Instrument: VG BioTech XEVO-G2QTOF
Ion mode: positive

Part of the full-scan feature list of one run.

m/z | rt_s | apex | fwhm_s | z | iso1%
307.264 | 309 | 6.5e2 | 2 | - | -
365.143 | 309 | 1.3e3 | 3 | 1 | 25
608.278 | 309 | 8.9e2 | 1 | - | -
705.353 | 309 | 6.9e2 | 3 | - | -
601.231 | 309 | 6.7e2 | 2 | - | -
311.233 | 309 | 6.3e2 | 1 | - | -
195.067 | 309 | 6.3e2 | 2 | - | -
405.278 | 309 | 9.5e2 | 2 | - | -
753.328 | 309 | 6.2e2 | 2 | - | -
457.297 | 310 | 1.6e3 | 3 | - | -
311.239 | 310 | 5.4e2 | 1 | - | -
563.251 | 310 | 8.0e2 | 2 | 1 | 25
427.323 | 310 | 7.2e2 | 1 | - | -
691.384 | 310 | 6.3e2 | 1 | - | -
426.309 | 310 | 8.4e2 | 2 | - | -
440.284 | 310 | 7.1e2 | 1 | - | -
421.274 | 310 | 6.8e2 | 2 | - | -
133.101 | 310 | 5.6e2 | 4 | - | -
536.231 | 310 | 8.4e2 | 2 | - | -
301.216 | 310 | 7.0e2 | 1 | - | -
627.275 | 310 | 5.5e2 | 1 | - | -
844.298 | 310 | 5.8e2 | 0 | 1 | 77
551.220 | 310 | 5.5e2 | 1 | - | -
424.296 | 310 | 5.4e2 | 1 | - | -
551.227 | 311 | 7.2e2 | 2 | - | -
439.291 | 311 | 6.6e2 | 1 | - | -
576.290 | 311 | 9.2e2 | 3 | - | -
423.301 | 311 | 8.2e2 | 1 | - | -
576.301 | 311 | 1.8e3 | 2 | - | -
451.252 | 311 | 5.7e2 | 1 | - | -
505.274 | 311 | 5.4e2 | 1 | - | -
574.271 | 311 | 9.2e2 | 1 | - | -
624.290 | 311 | 6.1e2 | 1 | - | -
550.220 | 312 | 1.7e3 | 3 | - | -
219.175 | 312 | 5.8e2 | 3 | - | -
577.299 | 312 | 6.9e2 | 1 | - | -
487.271 | 312 | 6.3e2 | 1 | - | -
345.244 | 312 | 5.9e2 | 3 | - | -
159.117 | 312 | 5.6e2 | 4 | - | -
469.258 | 312 | 1.4e3 | 5 | - | -
551.231 | 312 | 7.8e2 | 3 | - | -
505.282 | 312 | 6.8e2 | 2 | - | -
195.065 | 312 | 6.7e2 | 5 | - | -
563.259 | 312 | 6.0e2 | 0 | - | -
303.231 | 312 | 1.3e3 | 3 | - | -
573.266 | 312 | 1.7e3 | 2 | - | -
399.147 | 312 | 7.8e2 | 3 | - | -
551.212 | 312 | 7.8e2 | 3 | - | -
433.234 | 312 | 7.0e2 | 3 | - | -
441.300 | 312 | 1.6e3 | 3 | - | -
285.222 | 312 | 1.1e3 | 4 | - | -
215.179 | 312 | 9.2e2 | 4 | - | -
531.210 | 312 | 6.8e2 | 3 | - | -
325.114 | 312 | 6.0e2 | 4 | - | -
191.141 | 312 | 5.8e2 | 2 | - | -
441.303 | 313 | 1.6e3 | 3 | - | -
451.246 | 313 | 1.1e3 | 3 | 1 | 42
815.297 | 313 | 7.1e2 | 3 | - | -
339.108 | 314 | 1.7e3 | 6 | - | -
405.281 | 314 | 1.0e3 | 2 | - | -
327.233 | 314 | 7.5e2 | 3 | - | -
1211.540 | 314 | 8.8e2 | 1 | - | -
483.306 | 314 | 6.9e2 | 2 | - | -
321.241 | 314 | 6.5e2 | 2 | - | -
287.237 | 314 | 8.9e2 | 5 | - | -
606.279 | 314 | 8.9e2 | 3 | - | -
593.273 | 314 | 7.8e2 | 1 | - | -
606.272 | 314 | 7.6e2 | 2 | 1 | 40
1130.566 | 314 | 7.3e2 | 1 | 1 | 106
1192.523 | 314 | 8.6e2 | 1 | - | -
301.216 | 314 | 7.6e2 | 4 | - | -
1210.532 | 314 | 1.5e3 | 2 | - | -
1212.582 | 314 | 1.3e3 | 1 | - | -
302.183 | 314 | 1.1e3 | 3 | - | -
1124.526 | 314 | 6.0e2 | 1 | - | -
874.354 | 314 | 7.4e2 | 1 | 1 | 55
1111.601 | 314 | 5.7e2 | 2 | - | -
305.247 | 315 | 1.5e3 | 7 | 1 | 18
1213.545 | 315 | 1.3e3 | 1 | 2 | 78
1197.598 | 315 | 9.4e2 | 2 | - | -
265.159 | 315 | 6.5e2 | 1 | - | -
404.190 | 315 | 1.7e3 | 3 | 1 | 31
578.318 | 315 | 9.0e2 | 1 | - | -
487.270 | 315 | 7.2e2 | 2 | - | -
1125.558 | 315 | 6.2e2 | 1 | - | -
286.637 | 315 | 5.6e2 | 2 | - | -
1110.536 | 315 | 9.5e2 | 1 | - | -
277.633 | 315 | 8.2e2 | 2 | - | -
1213.028 | 315 | 6.6e2 | 3 | - | -
1198.583 | 315 | 6.2e2 | 0 | - | -
1212.602 | 315 | 1.3e3 | 2 | - | -
1196.617 | 315 | 1.1e3 | 1 | - | -
1213.054 | 315 | 9.5e2 | 2 | - | -
1170.584 | 315 | 7.7e2 | 2 | - | -
624.283 | 315 | 7.1e2 | 2 | - | -
585.245 | 315 | 7.8e2 | 1 | - | -
405.188 | 315 | 5.5e2 | 1 | - | -
1110.591 | 315 | 1.1e3 | 2 | - | -
574.289 | 315 | 5.6e2 | 1 | - | -
1124.565 | 315 | 9.5e2 | 1 | - | -
